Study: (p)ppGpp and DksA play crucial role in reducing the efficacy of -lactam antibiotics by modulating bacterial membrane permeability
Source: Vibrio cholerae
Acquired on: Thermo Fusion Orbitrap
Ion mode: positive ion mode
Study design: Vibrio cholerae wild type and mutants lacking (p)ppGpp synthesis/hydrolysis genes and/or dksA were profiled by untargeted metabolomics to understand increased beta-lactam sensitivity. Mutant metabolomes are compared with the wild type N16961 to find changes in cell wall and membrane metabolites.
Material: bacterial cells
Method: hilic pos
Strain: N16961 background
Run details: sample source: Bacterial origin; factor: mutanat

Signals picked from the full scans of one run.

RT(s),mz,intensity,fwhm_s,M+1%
515,197.101,3.7e4,12,-
515,145.108,2.8e4,14,-
515,176.116,1.6e4,14,-
515,189.160,1.4e4,9,-
515,219.083,1.2e4,11,-
515,274.246,6.6e3,105,-
515,308.989,6.3e3,14,-
515,171.088,5.3e3,11,-
515,382.923,4.5e3,16,-
515,538.163,4.3e3,14,-
517,70.065,5.3e4,16,-
517,213.075,4.4e4,14,-
517,129.114,3.5e4,12,-
517,235.057,3.0e4,12,-
517,146.092,2.9e4,14,-
517,148.108,2.4e4,11,-
517,173.103,2.1e4,12,-
517,251.031,1.5e4,12,-
517,128.082,1.3e4,14,-
517,174.087,1.2e4,16,-
517,276.253,8.9e3,32,-
517,344.966,5.9e3,11,-
517,287.007,5.8e3,12,-
517,131.095,5.0e3,9,-
517,125.082,4.6e3,11,-
517,158.092,4.3e3,14,-
519,110.071,5.8e3,14,-
521,366.948,6.2e3,11,-
521,295.213,5.5e3,16,-
521,116.082,4.7e3,14,-
521,457.272,4.4e3,11,-
522,260.850,4.3e3,30,-
524,222.113,8.4e3,34,-
524,316.837,7.5e3,122,-
524,98.060,4.7e3,53,-
524,354.746,4.6e3,62,-
524,221.154,4.5e3,18,-
526,252.181,8.1e3,41,-
526,416.728,6.2e3,41,-
526,421.322,4.2e3,16,-
528,382.281,7.9e3,11,-
529,164.136,5.3e3,73,-
529,212.844,5.1e3,39,-
529,144.138,4.7e3,62,-
529,172.170,4.4e3,9,-
529,580.730,4.4e3,19,-
529,374.796,4.3e3,25,-
531,309.228,1.3e4,25,-
531,263.249,8.6e3,87,-
531,284.779,8.4e3,85,-
531,350.757,7.1e3,190,-
531,394.746,5.7e3,60,-
531,273.229,5.4e3,9,-
531,288.774,4.4e3,48,-
531,134.063,4.4e3,108,-
531,102.055,4.3e3,16,-
533,518.729,5.0e3,78,-
533,176.093,4.5e3,43,-
535,414.731,5.4e3,43,-
535,90.111,5.4e3,66,-
535,288.225,4.6e3,76,-
537,538.732,4.3e3,27,-
537,444.652,4.2e3,96,-
538,196.878,1.9e4,133,-
538,152.888,7.8e3,97,-
538,430.705,5.8e3,96,-
538,311.244,4.8e3,12,-
538,538.163,4.3e3,76,-
542,83.061,8.7e3,204,-
542,468.679,6.5e3,80,-
542,306.740,6.4e3,53,-
542,378.675,6.2e3,108,-
542,103.123,5.8e3,110,-
542,426.681,5.7e3,74,-
542,328.769,5.0e3,94,-
542,200.128,4.6e3,48,-
544,292.793,1.6e4,151,-
544,366.725,1.0e4,131,-
544,356.772,1.0e4,105,-
544,466.141,6.4e3,101,-
544,611.185,5.3e3,69,-
545,298.814,1.6e4,229,-
545,710.242,1.3e4,16,-
545,175.133,9.5e3,94,-
545,306.787,4.3e3,50,-
545,198.876,4.3e3,25,-
547,355.625,1.8e4,14,-
547,348.759,9.8e3,80,-
547,392.749,6.4e3,85,-
547,457.272,4.6e3,20,-
547,214.850,4.3e3,44,-
549,318.816,5.8e3,99,-
551,283.213,3.9e4,12,17
551,297.229,3.8e4,16,17
551,276.832,4.7e3,28,-
551,223.096,4.6e3,18,-
551,293.138,4.3e3,16,-
553,263.249,7.4e3,11,-
553,139.915,6.7e3,154,-
553,270.803,5.3e3,46,-
553,350.764,4.7e3,43,-
553,347.316,4.6e3,48,-
554,286.777,1.1e4,101,-
554,418.773,6.3e3,48,-
554,390.770,5.5e3,106,-
554,552.661,4.9e3,12,-
554,572.677,4.4e3,25,-
558,368.722,1.1e4,135,-
558,276.253,7.7e3,25,-
558,556.703,5.1e3,94,-
558,580.730,5.0e3,18,-
560,392.767,5.0e3,69,-
560,358.712,4.9e3,106,-
560,81.070,4.6e3,44,-
561,370.720,5.7e3,144,-
561,170.129,5.1e3,57,-
561,227.175,4.5e3,11,-
563,236.831,5.8e3,80,-
563,594.659,5.8e3,82,-
563,554.706,5.4e3,74,-
563,330.766,4.7e3,55,-
565,252.171,6.9e3,18,-
565,576.688,5.3e3,87,-
567,355.012,6.0e3,46,-
567,115.050,5.5e3,83,-
567,454.605,4.9e3,34,-
568,452.608,5.1e3,64,-
568,112.076,4.4e3,97,-
570,212.852,1.7e4,293,-
570,290.800,1.5e4,343,-
570,250.865,1.0e4,254,-
570,304.743,9.8e3,138,-
570,139.050,8.1e3,122,-
570,466.682,5.0e3,46,-
570,124.024,5.0e3,51,-
570,494.703,4.3e3,105,-
570,508.679,4.2e3,53,-
572,530.679,4.6e3,55,-
576,344.743,7.5e3,149,-
576,221.138,6.1e3,64,-
576,652.617,4.2e3,18,-
577,213.207,4.7e3,46,-
577,238.180,4.3e3,19,-
577,329.729,4.3e3,9,-
579,195.123,7.1e3,66,-
579,346.740,6.1e3,177,-
579,223.097,4.8e3,41,-
581,270.811,8.0e3,92,-
581,366.731,7.1e3,183,-
581,141.005,4.7e3,25,-
581,380.672,4.7e3,78,-
583,200.128,5.7e3,67,-
583,214.850,4.6e3,9,-
583,167.049,4.5e3,51,-
583,398.673,4.3e3,43,-
584,263.249,9.3e3,35,-
586,228.818,1.3e4,279,-
586,302.746,6.6e3,211,-
586,195.122,6.1e3,9,-
586,304.748,5.9e3,96,-
586,406.744,5.5e3,142,-
586,580.729,4.8e3,44,-
586,166.052,4.3e3,85,-
586,252.863,4.2e3,78,-
588,216.868,1.5e4,286,-
588,315.212,4.8e3,51,-
590,306.740,6.8e3,44,-
590,482.405,4.6e3,21,-
590,418.773,4.4e3,46,-
592,175.133,1.0e4,126,-
592,195.123,9.0e3,25,-
592,394.746,6.1e3,21,-
592,306.264,5.9e3,454,-
593,122.081,4.6e4,207,-
593,234.834,1.4e4,280,-
593,371.101,5.0e3,12,-
593,306.787,4.7e3,16,-
593,312.762,4.4e3,62,-
595,360.709,7.4e3,183,-
595,392.288,5.2e3,66,-
595,126.055,4.6e3,12,-
595,510.677,4.3e3,35,-
597,328.769,4.8e3,55,-
597,226.159,4.6e3,58,-
597,293.196,4.3e3,37,-
599,280.276,5.3e3,71,-
600,276.253,6.7e3,30,-
602,334.790,7.1e3,231,-
602,155.143,4.6e3,66,-
602,460.626,4.4e3,28,-
604,684.566,4.5e3,67,-
606,203.085,9.8e3,23,-
606,362.707,4.7e3,35,-
606,432.702,4.6e3,73,-
607,308.767,1.6e4,337,-
607,292.798,8.5e3,94,-
607,263.249,7.9e3,37,-
607,421.322,5.4e3,62,-
607,351.330,4.8e3,160,-
607,227.201,4.2e3,51,-
609,442.655,6.2e3,144,-
609,116.053,4.3e3,112,-
613,188.176,1.1e4,57,-
613,530.679,5.0e3,18,-
613,288.225,4.8e3,39,-
613,534.703,4.6e3,25,-
615,568.635,4.8e3,176,-
615,213.207,4.5e3,53,-
616,195.122,8.1e3,11,-
616,358.770,6.5e3,128,-
616,434.642,5.2e3,27,-
616,137.046,5.0e3,67,-
618,242.284,7.9e3,82,-
618,114.066,5.1e3,144,-
622,542.611,5.7e3,18,-
622,374.686,5.2e3,87,-
622,86.060,5.2e3,50,-
622,218.034,4.7e3,53,-
622,492.705,4.3e3,138,-
623,372.746,7.9e3,188,-
623,546.653,6.2e3,147,-
625,226.821,1.5e4,366,-
625,98.071,5.7e3,273,-
625,454.605,4.7e3,57,-
625,596.704,4.6e3,39,-
627,203.223,2.9e4,713,-
627,174.896,1.4e4,374,-
627,231.099,1.2e4,483,-
627,456.632,5.0e3,12,-
627,306.272,4.5e3,90,-
629,172.851,5.5e3,348,-
629,310.311,4.3e3,46,-
630,538.162,5.1e3,32,-
632,378.681,4.7e3,133,-
632,306.787,4.5e3,46,-
632,127.087,4.4e3,12,-
636,195.123,6.6e3,23,-
638,392.767,4.5e3,44,-
639,171.149,4.5e4,630,-
639,360.978,5.4e3,34,-
639,362.707,4.5e3,30,-
641,382.699,1.1e4,208,-
641,187.126,6.2e3,16,-
641,84.081,5.4e3,43,-
643,173.538,5.7e3,9,-
643,468.582,5.1e3,197,-
643,560.583,4.5e3,28,-
645,157.170,4.5e4,39,11
645,263.249,9.6e3,67,-
645,243.232,4.4e3,16,-
645,394.746,4.2e3,41,-
646,484.653,5.9e3,247,-
646,289.141,5.4e3,179,-
648,364.733,7.6e3,240,-
648,610.633,4.5e3,39,-
648,668.592,4.4e3,46,-
650,528.682,5.3e3,87,-
650,570.680,5.3e3,231,-
650,318.816,4.4e3,12,-
652,300.812,5.3e3,28,-
652,596.704,4.9e3,51,-
652,328.736,4.9e3,34,-
652,306.740,4.7e3,18,-
652,80.948,4.3e3,16,-
654,94.930,4.2e4,195,-
654,582.612,4.4e3,14,-
655,460.626,4.8e3,188,-
655,312.761,4.3e3,32,-
657,143.118,1.1e4,271,-
657,203.085,9.5e3,11,-
657,203.081,7.8e3,11,-
657,458.629,6.3e3,144,-
657,432.702,4.3e3,16,-
657,298.221,4.3e3,35,-
659,402.668,5.5e3,34,-
659,428.037,4.6e3,27,-
659,592.662,4.6e3,117,-
661,332.811,6.4e3,179,-
662,410.720,6.2e3,247,-
662,388.720,4.4e3,48,-
664,468.679,5.0e3,74,-
664,392.288,4.5e3,75,-
666,384.696,1.2e4,288,-
666,374.744,6.5e3,168,-
666,104.992,5.4e3,32,-
666,355.012,4.5e3,23,-
668,310.764,1.4e4,360,-
669,510.677,5.2e3,87,-
669,200.184,4.4e3,21,-
671,94.930,4.0e4,9,-
671,276.253,7.5e3,64,-
671,214.850,4.4e3,30,-
673,280.276,4.4e3,66,-
675,584.609,4.4e3,64,-
677,358.712,4.3e3,35,-
678,408.723,6.5e3,140,-
678,155.143,6.3e3,78,-
678,362.714,5.6e3,268,-
680,386.694,6.4e3,99,-
682,94.930,4.0e4,25,-
682,175.133,7.4e3,9,-
682,392.652,4.6e3,98,-
684,289.237,9.1e3,186,-
684,134.063,5.8e3,87,-
684,137.107,5.4e3,55,-
684,84.081,5.0e3,21,-
684,360.814,4.7e3,18,-
685,203.081,9.3e3,9,-
685,492.705,5.0e3,34,-
687,81.070,5.9e3,174,-
687,434.747,5.5e3,133,-
687,406.744,5.5e3,18,-
687,234.891,5.0e3,53,-
687,530.679,4.7e3,30,-
689,72.081,3.1e4,80,-
689,626.944,6.6e3,11,-
689,360.978,4.7e3,32,-
691,266.839,4.7e3,160,-
691,252.863,4.6e3,71,-
691,376.788,4.5e3,21,-
691,223.097,4.3e3,32,-
692,181.028,4.6e4,564,-
692,484.254,4.3e3,32,-
694,610.633,4.6e3,153,-
696,229.143,4.6e3,71,-
696,299.258,4.4e3,48,-
698,218.943,5.0e3,107,-
700,520.629,4.3e3,39,-
700,315.253,4.3e3,14,-
701,482.656,6.2e3,34,-
701,412.621,4.8e3,108,-
701,219.174,4.6e3,52,-
701,200.173,4.3e3,85,-
703,566.923,9.2e3,11,-
703,626.943,8.2e3,9,-
703,199.001,6.8e3,36,-
703,166.052,5.0e3,66,-
703,248.186,4.3e3,23,-
705,226.159,6.5e3,103,-
705,561.917,6.2e3,20,-
707,263.249,8.0e3,34,-
707,270.829,7.3e3,85,-
707,141.005,5.4e3,170,-
707,542.612,4.5e3,14,-
709,584.933,1.5e4,13,53
709,603.927,1.1e4,16,49
709,155.974,7.3e3,9,-
709,158.997,4.6e3,92,-
709,116.053,4.3e3,55,-
710,268.831,1.0e4,149,-
710,596.703,4.9e3,66,-
712,113.071,4.8e3,266,-
714,572.677,5.4e3,55,-
714,134.063,4.7e3,82,-
714,428.037,4.2e3,59,-
716,340.686,4.9e3,23,-
716,87.044,4.3e3,34,-
723,442.655,5.4e3,71,-
725,289.141,4.4e3,57,-
726,309.247,7.0e3,273,-
726,137.046,4.4e3,21,-
728,376.788,4.6e3,43,-
730,175.133,9.4e3,59,-
730,134.081,5.1e3,190,-
732,276.253,7.8e3,45,-
732,155.974,6.6e3,7,-
734,199.001,4.7e3,11,-
735,288.782,4.4e3,91,-
735,360.717,4.3e3,18,-
737,263.249,8.0e3,16,-
739,429.089,4.6e3,21,-
739,270.885,4.4e3,96,-
741,248.781,5.8e3,261,-
741,274.246,5.6e3,64,-
741,352.762,5.0e3,137,-
742,83.086,6.1e3,62,-
742,209.154,4.5e3,62,-
742,406.744,4.4e3,69,-
744,306.740,5.0e3,100,-
746,561.917,5.7e3,11,-
746,234.891,4.2e3,39,-
746,176.093,4.2e3,43,-
748,178.873,2.9e4,343,-
750,620.586,4.2e3,14,-
751,199.001,8.2e3,14,-
751,195.123,8.1e3,48,-
751,155.974,7.8e3,9,-
753,75.055,5.2e3,195,-
753,218.860,4.9e3,28,-
753,102.055,4.4e3,108,-
755,612.182,5.3e3,20,-
755,201.026,5.0e3,58,-
755,484.076,4.8e3,28,-
755,347.316,4.7e3,68,-
755,280.950,4.4e3,14,-
757,537.166,6.8e3,110,-
757,243.232,5.3e3,50,-
757,351.330,4.5e3,43,-
757,388.720,4.5e3,80,-
758,195.123,7.4e3,30,-
